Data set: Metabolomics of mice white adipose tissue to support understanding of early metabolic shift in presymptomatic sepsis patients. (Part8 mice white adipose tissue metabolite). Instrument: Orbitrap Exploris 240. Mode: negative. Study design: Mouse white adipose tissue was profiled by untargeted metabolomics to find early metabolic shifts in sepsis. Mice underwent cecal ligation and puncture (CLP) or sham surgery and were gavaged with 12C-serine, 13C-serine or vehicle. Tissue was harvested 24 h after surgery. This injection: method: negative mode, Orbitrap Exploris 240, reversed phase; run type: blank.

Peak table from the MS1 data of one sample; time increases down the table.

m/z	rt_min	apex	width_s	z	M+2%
199.894	10.46	3.0e4	7	-	-
630.765	10.46	2.8e4	9	-	-
522.776	10.46	2.6e4	9	-	-
191.937	10.46	2.5e4	5	-	-
346.864	10.47	4.0e4	28	-	-
384.874	10.47	3.8e4	9	-	-
266.896	10.47	3.8e4	41	-	-
166.994	10.47	3.4e4	30	-	-
320.834	10.47	3.4e4	15	-	-
407.879	10.47	3.4e4	13	-	-
248.922	10.47	3.2e4	14	-	-
330.827	10.47	2.7e4	11	-	-
602.766	10.47	2.6e4	5	-	-
541.824	10.49	4.5e4	43	-	-
308.864	10.49	4.3e4	13	-	-
539.826	10.49	4.0e4	17	-	-
251.914	10.49	3.8e4	12	-	-
468.817	10.49	3.7e4	18	-	-
262.859	10.49	2.9e4	10	-	-
488.808	10.49	2.8e4	19	-	-
238.858	10.50	4.3e4	103	-	-
223.951	10.50	4.2e4	129	-	-
517.779	10.50	3.8e4	39	-	-
778.711	10.50	3.4e4	5	-	-
204.897	10.50	3.3e4	11	-	-
402.851	10.50	2.7e4	12	-	-
127.942	10.51	4.7e4	45	-	-
216.871	10.51	3.6e4	15	-	-
114.949	10.51	2.9e4	9	-	-
143.914	10.51	2.7e4	4	-	-
223.901	10.52	1.1e5	11	-	-
141.868	10.52	3.1e4	6	-	-
493.856	10.52	2.7e4	4	-	-
314.848	10.52	2.7e4	7	-	-
299.824	10.52	2.6e4	7	-	-
358.841	10.53	4.5e4	22	-	-
276.896	10.53	3.4e4	22	-	-
159.008	10.53	3.3e4	5	-	-
220.945	10.53	2.5e4	7	-	-
102.934	10.54	7.7e4	16	-	-
159.887	10.54	4.4e4	5	-	-
390.873	10.54	4.2e4	8	-	-
398.887	10.54	3.2e4	4	-	-
136.906	10.54	3.0e4	19	-	-
348.839	10.55	3.8e4	12	-	-
327.906	10.55	3.8e4	46	-	-
417.849	10.55	3.7e4	16	-	-
766.694	10.55	3.5e4	5	-	-
403.849	10.55	3.3e4	9	-	-
174.961	10.55	2.6e4	7	-	-
610.810	10.56	5.6e4	8	-	-
176.949	10.56	3.7e4	16	-	-
141.936	10.56	3.6e4	12	-	-
256.921	10.56	3.3e4	23	-	-
285.853	10.56	3.3e4	26	-	-
451.808	10.56	2.8e4	11	-	-
426.829	10.57	4.4e4	66	-	-
292.883	10.57	3.6e4	5	-	-
324.908	10.57	3.3e4	12	-	-
104.929	10.58	3.6e4	29	-	-
483.792	10.58	3.5e4	7	-	-
258.890	10.58	2.7e4	4	-	-
256.867	10.60	3.6e4	53	-	-
790.696	10.60	3.1e4	11	-	-
219.951	10.61	1.0e5	12	-	-
241.914	10.61	3.6e4	3	-	-
100.953	10.61	3.1e4	11	-	-
187.873	10.61	2.7e4	6	-	-
347.841	10.61	2.6e4	3	-	-
179.903	10.61	2.6e4	7	-	-
472.812	10.61	2.4e4	5	-	-
223.901	10.62	1.0e5	3	-	-
306.908	10.62	3.2e4	7	-	-
130.939	10.62	2.5e4	6	-	-
325.907	10.63	5.0e4	62	-	-
263.866	10.63	3.9e4	16	-	-
182.902	10.63	3.7e4	57	-	-
214.926	10.63	3.3e4	12	-	-
318.891	10.63	2.9e4	9	-	-
290.890	10.63	2.5e4	5	-	-
274.960	10.64	3.6e4	18	-	-
384.874	10.64	3.5e4	14	-	-
480.811	10.65	5.1e4	158	-	-
357.922	10.65	3.3e4	15	-	-
321.872	10.65	2.9e4	6	-	-
333.864	10.65	2.8e4	18	-	-
222.841	10.65	2.7e4	8	-	-
206.855	10.66	5.2e4	144	-	-
426.103	10.66	4.4e4	9	-	-
330.899	10.66	3.8e4	18	-	-
319.890	10.66	3.4e4	21	-	-
147.935	10.66	3.2e4	6	-	-
159.008	10.66	3.1e4	5	-	-
337.876	10.66	2.6e4	15	-	-
158.893	10.67	4.4e4	21	-	-
488.778	10.67	3.4e4	3	-	-
372.900	10.67	3.1e4	5	-	-
176.875	10.67	2.6e4	4	-	-
241.914	10.68	5.2e4	6	-	-
114.949	10.68	4.3e4	7	-	-
136.906	10.68	3.8e4	118	-	-
171.947	10.68	3.8e4	8	-	-
293.179	10.68	3.6e4	9	-	-
350.858	10.68	3.1e4	11	-	-
236.920	10.68	2.8e4	32	-	-
292.883	10.68	2.5e4	5	-	-
598.854	10.69	5.0e4	132	-	-
617.767	10.69	3.3e4	28	-	-
146.884	10.69	3.3e4	22	-	-
347.841	10.69	3.0e4	5	-	-
132.923	10.70	3.5e4	66	-	-
538.801	10.72	3.9e4	27	-	-
530.792	10.72	3.7e4	5	-	-
594.838	10.72	3.5e4	33	-	-
236.879	10.72	3.5e4	17	-	-
678.797	10.72	3.2e4	16	-	-
305.910	10.72	2.5e4	4	-	-
513.310	10.73	1.1e5	5	-	-
365.885	10.73	3.4e4	7	-	-
141.936	10.73	3.2e4	11	-	-
611.717	10.73	3.0e4	8	-	-
793.691	10.73	2.5e4	5	-	-
380.922	10.74	4.4e4	45	-	-
224.909	10.74	4.4e4	78	-	-
101.981	10.74	4.3e4	45	-	-
591.762	10.74	2.8e4	5	-	-
644.850	10.74	2.8e4	5	-	-
191.932	10.75	5.1e4	68	-	-
860.678	10.75	3.7e4	22	-	-
748.723	10.75	3.7e4	15	-	-
178.904	10.75	3.6e4	34	-	-
464.164	10.75	3.2e4	9	-	-
320.834	10.75	3.1e4	11	-	-
193.997	10.75	3.1e4	5	-	-
538.826	10.76	3.2e4	14	-	-
535.807	10.76	3.2e4	12	-	-
679.705	10.76	3.0e4	19	-	-
328.890	10.76	2.9e4	3	-	-
260.902	10.76	2.6e4	11	-	-
186.853	10.76	2.5e4	13	-	-
654.806	10.77	4.9e4	109	-	-
257.919	10.77	4.5e4	82	-	-
130.984	10.77	3.2e4	18	-	-
324.846	10.77	2.5e4	8	-	-
246.908	10.77	2.4e4	5	-	-
778.711	10.78	4.4e4	24	-	-
556.720	10.78	3.8e4	50	-	-
119.033	10.78	3.5e4	24	-	-
170.833	10.78	3.0e4	8	-	-
667.703	10.78	3.0e4	3	-	-
336.846	10.78	2.8e4	6	-	-
330.826	10.78	2.7e4	12	-	-
404.954	10.78	2.5e4	6	-	-
189.889	10.79	4.8e4	8	-	-
498.785	10.79	4.4e4	138	-	-
526.774	10.79	3.6e4	5	-	-
417.849	10.79	3.5e4	4	-	-
446.832	10.79	3.2e4	9	-	-
321.211	10.80	7.5e4	5	-	-
248.922	10.80	4.0e4	11	-	-
141.868	10.80	3.8e4	11	-	-
305.870	10.80	3.4e4	11	-	-
261.881	10.80	3.0e4	13	-	-
189.940	10.80	2.4e4	5	-	-
199.887	10.81	4.8e4	25	-	-
544.819	10.81	4.2e4	110	-	-
624.708	10.81	3.4e4	10	-	-
219.951	10.83	1.0e5	12	-	-
557.337	10.83	6.2e4	5	-	-
159.008	10.83	2.8e4	12	-	-
348.839	10.83	2.7e4	7	-	-
290.890	10.83	2.5e4	5	-	-
209.928	10.83	2.5e4	6	-	-
152.978	10.83	2.3e4	5	-	-
182.902	10.84	4.4e4	39	-	-
187.097	10.84	3.4e4	45	-	-
162.934	10.84	3.3e4	5	-	-
355.849	10.84	3.3e4	11	-	-
539.825	10.84	3.2e4	10	-	-
237.959	10.84	3.0e4	5	-	-
606.788	10.84	2.7e4	12	-	-
158.939	10.85	5.2e4	122	-	-
271.874	10.85	4.9e4	7	-	-
216.870	10.85	4.2e4	11	-	-
228.897	10.85	3.7e4	13	-	-
199.894	10.85	2.8e4	7	-	-
611.717	10.85	2.8e4	7	-	-
522.777	10.85	2.4e4	6	-	-
468.816	10.86	3.6e4	21	-	-
292.883	10.86	3.1e4	5	-	-
530.792	10.86	2.8e4	10	-	-
193.997	10.88	3.2e4	11	-	-
477.778	10.88	2.9e4	7	-	-
251.915	10.88	2.9e4	22	-	-
474.781	10.89	4.3e4	26	-	-
538.827	10.89	3.7e4	11	-	-
293.179	10.89	3.7e4	4	-	-
173.876	10.89	3.7e4	12	-	-
147.939	10.89	3.3e4	54	-	-
181.907	10.89	3.2e4	12	-	-
